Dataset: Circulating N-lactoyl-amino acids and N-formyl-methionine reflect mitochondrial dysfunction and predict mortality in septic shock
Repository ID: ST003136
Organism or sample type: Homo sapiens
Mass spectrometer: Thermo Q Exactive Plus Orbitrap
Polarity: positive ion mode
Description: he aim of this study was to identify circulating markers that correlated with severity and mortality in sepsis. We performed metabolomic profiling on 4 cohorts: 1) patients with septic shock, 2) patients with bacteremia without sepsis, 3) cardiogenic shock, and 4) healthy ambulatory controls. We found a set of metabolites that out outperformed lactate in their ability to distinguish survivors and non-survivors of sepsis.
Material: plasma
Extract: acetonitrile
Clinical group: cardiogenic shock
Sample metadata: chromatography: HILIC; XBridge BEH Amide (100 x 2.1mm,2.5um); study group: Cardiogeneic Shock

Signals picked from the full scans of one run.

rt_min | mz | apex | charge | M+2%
8.07 | 175.129 | 3.6e5 | - | -
8.07 | 177.061 | 3.5e5 | - | -
8.07 | 74.097 | 3.0e5 | - | -
8.07 | 175.196 | 2.0e5 | - | -
8.07 | 145.108 | 1.5e5 | - | -
8.07 | 371.212 | 1.1e5 | - | -
8.07 | 175.138 | 7.6e4 | - | -
8.07 | 351.173 | 4.5e4 | - | -
8.07 | 393.194 | 3.5e4 | - | -
8.09 | 158.093 | 7.4e5 | 1 | -
8.09 | 80.050 | 3.7e5 | - | -
8.09 | 349.230 | 3.5e5 | 1 | -
8.09 | 213.075 | 2.8e5 | - | -
8.09 | 157.108 | 1.5e5 | - | -
8.09 | 218.150 | 9.9e4 | - | -
8.09 | 275.038 | 9.3e4 | - | -
8.09 | 133.092 | 6.4e4 | - | -
8.09 | 87.079 | 6.3e4 | - | -
8.09 | 173.103 | 5.1e4 | - | -
8.09 | 225.207 | 3.9e4 | - | -
8.11 | 127.098 | 9.4e5 | 1 | -
8.11 | 246.181 | 6.7e5 | 1 | -
8.11 | 99.055 | 2.0e5 | - | -
8.11 | 252.134 | 2.0e5 | - | -
8.11 | 114.103 | 8.4e4 | - | -
8.11 | 365.188 | 7.8e4 | - | -
8.11 | 73.063 | 6.7e4 | - | -
8.11 | 193.035 | 6.6e4 | - | -
8.11 | 174.088 | 4.3e4 | - | -
8.11 | 387.170 | 4.2e4 | - | -
8.11 | 142.123 | 4.1e4 | - | -
8.13 | 131.090 | 8.6e5 | - | -
8.13 | 129.102 | 6.7e5 | - | -
8.13 | 70.065 | 6.1e5 | - | -
8.13 | 323.167 | 6.1e4 | - | -
8.13 | 146.093 | 5.2e4 | - | -
8.13 | 128.082 | 3.8e4 | - | -
8.15 | 102.091 | 7.7e5 | 1 | -
8.15 | 88.076 | 5.4e5 | - | -
8.15 | 99.092 | 4.4e5 | 1 | -
8.15 | 98.096 | 2.3e5 | - | -
8.15 | 175.042 | 2.0e5 | - | -
8.15 | 85.076 | 1.3e5 | - | -
8.15 | 175.198 | 1.2e5 | - | -
8.15 | 72.081 | 1.2e5 | - | -
8.15 | 134.094 | 1.1e5 | - | -
8.15 | 85.065 | 9.3e4 | - | -
8.15 | 143.118 | 5.3e4 | - | -
8.15 | 147.052 | 5.0e4 | - | -
8.15 | 159.611 | 4.6e4 | - | -
8.15 | 138.053 | 4.1e4 | - | -
8.15 | 199.084 | 3.5e4 | - | -
8.17 | 175.125 | 6.9e5 | - | -
8.17 | 114.092 | 4.9e5 | - | -
8.17 | 128.071 | 4.2e5 | 1 | 21
8.17 | 359.164 | 3.4e5 | - | -
8.17 | 207.051 | 3.2e5 | - | -
8.17 | 289.053 | 2.6e5 | 1 | -
8.17 | 183.110 | 1.9e5 | - | -
8.17 | 293.218 | 1.6e5 | - | -
8.17 | 279.203 | 1.6e5 | - | -
8.17 | 311.035 | 1.5e5 | - | -
8.17 | 175.104 | 1.3e5 | - | -
8.17 | 337.182 | 1.1e5 | - | -
8.17 | 256.300 | 1.1e5 | - | -
8.17 | 74.024 | 1.1e5 | - | -
8.17 | 117.102 | 1.0e5 | - | -
8.17 | 327.009 | 9.9e4 | - | -
8.17 | 98.060 | 9.9e4 | - | -
8.17 | 375.138 | 8.9e4 | - | -
8.17 | 477.150 | 8.7e4 | - | -
8.17 | 479.123 | 7.8e4 | - | -
8.17 | 205.092 | 7.7e4 | - | -
8.17 | 439.203 | 7.6e4 | - | -
8.17 | 361.122 | 7.0e4 | - | -
8.17 | 351.198 | 5.7e4 | - | -
8.17 | 82.065 | 5.6e4 | - | -
8.17 | 367.031 | 5.0e4 | - | -
8.17 | 513.236 | 4.7e4 | - | -
8.17 | 195.121 | 4.7e4 | - | -
8.17 | 457.141 | 4.3e4 | - | -
8.17 | 493.118 | 4.3e4 | - | -
8.17 | 142.061 | 4.0e4 | - | -
8.17 | 505.149 | 4.0e4 | - | -
8.17 | 213.121 | 3.8e4 | - | -
8.19 | 185.069 | 3.5e5 | - | -
8.19 | 97.076 | 1.4e5 | - | -
8.19 | 162.126 | 1.2e5 | - | -
8.19 | 345.149 | 1.2e5 | - | -
8.19 | 101.107 | 1.2e5 | - | -
8.19 | 113.107 | 1.1e5 | - | -
8.19 | 315.200 | 8.4e4 | - | -
8.19 | 638.221 | 7.7e4 | - | -
8.19 | 132.091 | 6.9e4 | - | -
8.19 | 290.269 | 5.1e4 | - | -
8.19 | 267.072 | 5.0e4 | - | -
8.19 | 558.060 | 4.4e4 | - | -
8.19 | 399.157 | 3.8e4 | - | -
8.21 | 70.065 | 5.5e5 | 1 | -
8.21 | 100.076 | 2.5e5 | - | -
8.21 | 133.092 | 8.3e4 | - | -
8.21 | 112.076 | 8.2e4 | - | -
8.21 | 190.157 | 7.5e4 | - | -
8.21 | 485.144 | 5.7e4 | - | -
8.21 | 660.202 | 3.9e4 | - | -
8.23 | 144.982 | 1.9e5 | - | -
8.23 | 514.097 | 1.5e5 | - | -
8.23 | 147.121 | 1.1e5 | - | -
8.23 | 527.251 | 1.1e5 | - | -
8.23 | 130.082 | 7.9e4 | - | -
8.23 | 463.161 | 6.4e4 | - | -
8.23 | 131.084 | 5.5e4 | - | -
8.23 | 499.132 | 5.0e4 | - | -
8.23 | 116.076 | 4.8e4 | - | -
8.23 | 360.167 | 4.6e4 | - | -
8.23 | 133.104 | 4.4e4 | - | -
8.23 | 87.046 | 4.3e4 | - | -
8.23 | 134.103 | 4.0e4 | - | -
8.25 | 99.092 | 4.8e5 | - | -
8.25 | 130.081 | 1.0e5 | - | -
8.25 | 130.106 | 6.3e4 | - | -
8.25 | 319.161 | 6.1e4 | - | -
8.25 | 387.030 | 3.8e4 | - | -
8.27 | 260.197 | 2.3e5 | - | -
8.27 | 179.128 | 2.2e5 | 2 | -
8.27 | 357.249 | 1.9e5 | 1 | -
8.27 | 147.107 | 1.8e5 | - | -
8.27 | 171.053 | 1.2e5 | - | -
8.27 | 175.093 | 1.1e5 | - | -
8.27 | 117.068 | 5.9e4 | - | -
8.27 | 239.106 | 5.5e4 | - | -
8.27 | 147.092 | 5.0e4 | - | -
8.27 | 111.092 | 4.2e4 | - | -
8.27 | 116.084 | 3.6e4 | - | -
8.29 | 102.091 | 8.1e5 | - | -
8.29 | 144.102 | 2.1e5 | - | -
8.29 | 492.114 | 1.5e5 | - | -
8.29 | 116.066 | 9.1e4 | - | -
8.29 | 536.079 | 8.3e4 | - | -
8.29 | 116.074 | 7.1e4 | - | -
8.29 | 175.090 | 5.8e4 | - | -
8.29 | 147.133 | 4.0e4 | - | -
8.29 | 515.101 | 3.6e4 | - | -
8.31 | 247.043 | 4.7e4 | - | -
8.33 | 209.129 | 3.5e4 | - | -
8.35 | 273.080 | 7.6e4 | - | -
8.37 | 231.069 | 9.4e4 | - | -
8.37 | 98.071 | 7.3e4 | - | -
8.37 | 126.091 | 4.4e4 | - | -
8.44 | 114.066 | 3.3e5 | - | -
8.44 | 500.081 | 4.3e4 | - | -
8.44 | 478.099 | 4.1e4 | - | -
8.46 | 88.076 | 5.1e5 | - | -
8.46 | 146.980 | 9.0e4 | - | -
8.46 | 116.067 | 7.1e4 | - | -
8.46 | 124.039 | 5.2e4 | - | -
8.46 | 154.061 | 5.2e4 | - | -
8.46 | 185.128 | 3.9e4 | - | -
8.52 | 128.954 | 6.6e5 | - | -
8.52 | 144.928 | 2.4e5 | - | -
8.52 | 309.166 | 7.1e4 | - | -
8.52 | 163.108 | 5.3e4 | - | -
8.52 | 87.046 | 3.5e4 | - | -
8.56 | 130.123 | 4.1e4 | - | -
8.63 | 176.142 | 4.7e4 | - | -
8.65 | 116.067 | 3.9e4 | - | -
8.75 | 128.954 | 6.2e5 | - | -
8.75 | 160.901 | 3.8e4 | - | -
8.80 | 298.187 | 2.5e5 | 1 | -
8.88 | 175.127 | 3.7e4 | - | -
8.92 | 87.046 | 3.7e4 | - | -
8.94 | 159.149 | 3.4e5 | - | -
8.94 | 363.036 | 1.1e5 | - | -
8.94 | 171.077 | 3.9e4 | - | -
8.94 | 333.051 | 3.8e4 | - | -
8.96 | 471.976 | 6.6e4 | - | -
9.01 | 708.038 | 6.9e4 | - | -
9.07 | 348.014 | 7.9e4 | - | -
9.07 | 365.996 | 7.1e4 | - | -
9.13 | 734.975 | 8.9e4 | 1 | -
9.13 | 99.067 | 8.3e4 | - | -
9.13 | 756.957 | 5.1e4 | - | -
9.15 | 367.991 | 1.0e6 | 1 | -
9.15 | 235.093 | 8.9e5 | 1 | -
9.15 | 128.954 | 5.1e5 | - | -
9.15 | 331.054 | 5.0e5 | - | -
9.15 | 389.973 | 4.8e5 | - | -
9.15 | 177.087 | 4.6e5 | - | -
9.15 | 104.071 | 3.7e5 | 1 | -
9.15 | 344.014 | 2.4e5 | 1 | -
9.15 | 465.968 | 2.2e5 | - | -
9.15 | 443.986 | 1.7e5 | 1 | -
9.15 | 214.032 | 1.6e5 | - | -
9.15 | 302.020 | 1.6e5 | 1 | -
9.15 | 405.947 | 1.5e5 | - | -
9.15 | 487.950 | 1.5e5 | 1 | -
9.15 | 712.993 | 1.1e5 | 1 | -
9.15 | 324.002 | 9.6e4 | - | -
9.15 | 276.196 | 7.4e4 | - | -
9.15 | 509.933 | 6.6e4 | - | -
9.15 | 691.011 | 5.8e4 | 1 | -
9.15 | 192.050 | 4.8e4 | - | -
9.15 | 87.046 | 4.3e4 | - | -
9.22 | 124.039 | 4.1e4 | - | -
9.22 | 381.986 | 3.5e4 | - | -
9.24 | 383.965 | 1.7e5 | - | -
9.24 | 393.057 | 3.8e4 | - | -
9.28 | 89.035 | 1.4e5 | - | -
9.28 | 445.969 | 5.8e4 | - | -
9.28 | 332.057 | 5.5e4 | - | -
9.30 | 315.105 | 3.7e4 | - | -
9.34 | 543.946 | 3.5e4 | - | -
9.39 | 128.954 | 5.7e5 | - | -
9.39 | 390.976 | 5.8e4 | - | -
9.39 | 503.924 | 3.7e4 | - | -
9.41 | 467.951 | 4.5e4 | - | -
9.41 | 565.927 | 4.2e4 | - | -
9.41 | 423.986 | 4.1e4 | - | -
9.47 | 103.123 | 8.4e4 | - | -
9.79 | 154.061 | 3.9e4 | - | -
9.88 | 128.954 | 6.6e5 | - | -
9.88 | 142.939 | 4.2e4 | - | -
10.01 | 154.061 | 3.8e4 | - | -
10.16 | 128.954 | 7.0e5 | - | -
10.18 | 142.948 | 6.9e5 | - | -
10.38 | 164.921 | 3.6e4 | - | -
10.40 | 361.020 | 5.2e4 | - | -
10.42 | 119.082 | 4.1e4 | - | -
10.44 | 147.113 | 8.2e5 | - | -
10.44 | 164.930 | 3.1e5 | - | -
10.46 | 186.912 | 5.8e4 | - | -
10.57 | 339.038 | 1.0e5 | - | -
10.59 | 128.954 | 7.3e5 | - | -
10.59 | 104.992 | 1.1e5 | - | -
10.61 | 168.946 | 5.2e4 | - | -
10.90 | 242.908 | 7.9e4 | - | -
11.01 | 236.899 | 6.3e4 | - | -
11.12 | 142.948 | 7.0e5 | - | -
11.12 | 220.926 | 3.2e5 | - | -
11.29 | 175.119 | 6.1e5 | - | -
11.29 | 147.113 | 4.4e5 | - | -
11.49 | 262.907 | 1.1e5 | - | -
11.53 | 142.948 | 7.2e5 | - | -
11.55 | 240.991 | 4.6e4 | - | -
11.59 | 114.066 | 2.4e5 | - | -
11.62 | 300.892 | 9.6e4 | - | -
11.62 | 340.884 | 6.1e4 | - | -
11.90 | 298.903 | 6.4e4 | - | -
12.25 | 188.176 | 4.1e4 | - | -
12.51 | 156.077 | 4.3e5 | - | -
12.62 | 114.066 | 2.1e5 | - | -
12.77 | 114.066 | 2.1e5 | 1 | -
12.91 | 346.020 | 9.5e4 | - | -
12.91 | 368.002 | 3.6e4 | - | -
13.06 | 209.073 | 3.7e4 | - | -
13.08 | 288.196 | 5.0e4 | - | -
13.32 | 276.921 | 7.2e4 | - | -
13.32 | 106.069 | 6.3e4 | - | -
13.39 | 145.050 | 3.5e4 | - | -
13.41 | 118.086 | 1.2e6 | - | -
13.41 | 215.016 | 3.4e5 | 1 | -
13.41 | 198.944 | 2.5e5 | - | -
13.41 | 176.962 | 2.3e5 | - | -
13.41 | 114.066 | 2.0e5 | - | -
13.41 | 119.086 | 2.0e5 | - | -
13.41 | 180.087 | 9.3e4 | - | -
13.41 | 100.039 | 8.0e4 | - | -
13.41 | 210.061 | 5.7e4 | - | -
13.41 | 132.075 | 5.0e4 | - | -
13.50 | 124.039 | 7.0e4 | - | -
13.52 | 114.066 | 2.0e5 | - | -
13.52 | 230.990 | 5.2e4 | - | -
13.52 | 118.069 | 4.5e4 | - | -
13.54 | 186.107 | 4.3e4 | - | -
13.56 | 144.066 | 7.3e4 | - | -
13.59 | 156.077 | 3.2e5 | - | -
13.65 | 118.086 | 1.1e6 | - | -
13.72 | 114.066 | 1.9e5 | - | -
13.74 | 81.070 | 4.4e4 | - | -
13.78 | 137.133 | 4.5e4 | - | -
13.81 | 175.985 | 4.5e4 | - | -
13.83 | 214.090 | 2.9e5 | - | -
13.83 | 88.039 | 4.7e4 | - | -
13.85 | 114.066 | 1.9e5 | - | -
13.85 | 122.060 | 4.7e4 | - | -
13.85 | 254.939 | 4.1e4 | - | -
13.98 | 161.024 | 5.2e5 | 1 | -
13.98 | 114.066 | 1.9e5 | - | -
13.98 | 224.965 | 1.4e5 | - | -
13.98 | 274.932 | 1.4e5 | - | -
13.98 | 290.906 | 8.6e4 | - | -
13.98 | 203.053 | 7.8e4 | - | -
13.98 | 316.979 | 6.9e4 | - | -
13.98 | 96.995 | 6.2e4 | - | -
13.98 | 286.968 | 4.8e4 | - | -
13.98 | 113.060 | 4.8e4 | - | -
13.98 | 220.991 | 4.2e4 | - | -
13.98 | 279.030 | 3.7e4 | - | -
14.00 | 209.990 | 1.0e5 | 1 | -
14.00 | 168.998 | 9.1e4 | - | -
14.00 | 210.988 | 6.9e4 | - | -
14.00 | 501.199 | 5.7e4 | - | -
14.00 | 157.975 | 5.4e4 | - | -
14.00 | 85.029 | 4.7e4 | - | -
14.02 | 88.058 | 1.2e5 | - | -
14.02 | 103.050 | 4.7e4 | - | -
14.05 | 84.045 | 4.0e5 | 1 | -
14.05 | 135.081 | 2.1e5 | - | -
14.05 | 126.055 | 1.1e5 | - | -
14.05 | 108.045 | 5.6e4 | - | -
14.05 | 317.943 | 5.0e4 | - | -
14.07 | 208.991 | 1.1e6 | 1 | -
14.07 | 254.975 | 3.8e5 | - | -
14.07 | 240.998 | 1.0e5 | - | -
14.07 | 256.973 | 4.6e4 | - | -
14.07 | 165.055 | 4.5e4 | - | -
14.07 | 262.077 | 3.9e4 | - | -
14.07 | 143.070 | 3.9e4 | - | -
14.07 | 216.036 | 3.8e4 | - | -
14.07 | 255.974 | 3.8e4 | - | -
14.09 | 313.983 | 1.4e5 | 1 | 12
14.09 | 240.000 | 1.2e5 | 1 | -
14.09 | 317.172 | 7.8e4 | - | -
14.09 | 188.092 | 4.7e4 | - | -
14.09 | 101.060 | 4.4e4 | - | -
14.11 | 199.009 | 1.6e5 | - | -
14.11 | 174.973 | 1.1e5 | - | -
14.11 | 333.146 | 5.7e4 | - | -
14.11 | 100.051 | 5.3e4 | - | -
14.11 | 340.248 | 4.6e4 | - | -
14.13 | 318.939 | 1.9e5 | 1 | 9
14.13 | 295.191 | 1.3e5 | - | -
14.13 | 167.037 | 9.5e4 | - | -
14.13 | 136.076 | 6.3e4 | - | -
14.13 | 528.199 | 4.6e4 | - | -
14.13 | 312.987 | 3.8e4 | - | -
14.16 | 231.066 | 4.5e5 | - | -
14.16 | 191.074 | 3.3e5 | 1 | -
14.16 | 189.058 | 3.1e5 | 1 | -
14.16 | 165.022 | 1.4e5 | - | -
14.16 | 247.040 | 7.2e4 | - | -
14.16 | 311.163 | 4.3e4 | - | -
14.16 | 219.069 | 4.0e4 | - | -
14.18 | 229.051 | 5.4e5 | 1 | 4
14.18 | 194.118 | 4.3e5 | 1 | -
14.18 | 134.118 | 9.8e4 | - | -
14.18 | 338.163 | 7.8e4 | - | -
14.18 | 409.200 | 6.7e4 | - | -
14.18 | 271.227 | 4.7e4 | - | -
14.20 | 156.077 | 3.0e5 | - | -
14.20 | 382.200 | 8.8e4 | 1 | -
14.20 | 299.258 | 8.0e4 | - | -
14.20 | 245.024 | 7.6e4 | - | -
14.20 | 139.050 | 3.6e4 | - | -
14.20 | 316.285 | 3.5e4 | - | -
14.22 | 217.107 | 1.1e5 | - | -
14.22 | 259.061 | 1.0e5 | - | -
14.22 | 185.081 | 9.6e4 | - | -
14.22 | 197.989 | 6.3e4 | - | -
14.22 | 202.108 | 6.0e4 | - | -
14.22 | 192.088 | 5.7e4 | - | -
14.22 | 154.061 | 4.1e4 | - | -
14.24 | 172.133 | 1.5e5 | - | -
14.24 | 112.051 | 9.8e4 | - | -
14.24 | 126.066 | 8.9e4 | - | -
14.24 | 223.064 | 8.0e4 | - | -
14.24 | 108.056 | 7.7e4 | - | -
14.24 | 186.149 | 7.3e4 | - | -
14.24 | 109.101 | 6.6e4 | - | -
14.24 | 155.107 | 4.6e4 | - | -
14.24 | 161.082 | 4.6e4 | - | -
14.24 | 297.082 | 3.6e4 | - | -
14.26 | 122.071 | 2.2e5 | - | -
14.26 | 339.264 | 2.1e5 | - | -
14.26 | 316.188 | 2.0e5 | - | -
14.26 | 327.008 | 1.5e5 | - | -
14.26 | 200.165 | 1.0e5 | - | -
14.26 | 137.071 | 8.5e4 | - | -
14.26 | 288.004 | 7.9e4 | - | -
14.26 | 220.133 | 7.5e4 | - | -
14.26 | 332.162 | 6.3e4 | - | -
14.26 | 159.067 | 4.6e4 | - | -
14.29 | 104.071 | 3.4e5 | - | -
14.29 | 120.056 | 2.6e5 | - | -
14.29 | 214.180 | 1.4e5 | - | -
14.29 | 329.005 | 1.4e5 | - | -
14.29 | 128.107 | 9.9e4 | - | -
14.29 | 399.251 | 9.3e4 | - | -
14.29 | 294.207 | 8.6e4 | - | -
14.29 | 149.082 | 7.9e4 | - | -
14.29 | 173.082 | 7.2e4 | - | -
14.29 | 135.067 | 6.0e4 | - | -
14.29 | 199.169 | 5.8e4 | - | -
14.29 | 163.075 | 5.4e4 | - | -
14.29 | 98.984 | 5.0e4 | - | -
14.29 | 354.285 | 4.7e4 | - | -
14.29 | 95.086 | 4.5e4 | - | -
14.29 | 239.128 | 4.5e4 | - | -
14.29 | 331.002 | 4.3e4 | - | -
14.29 | 227.201 | 4.1e4 | - | -
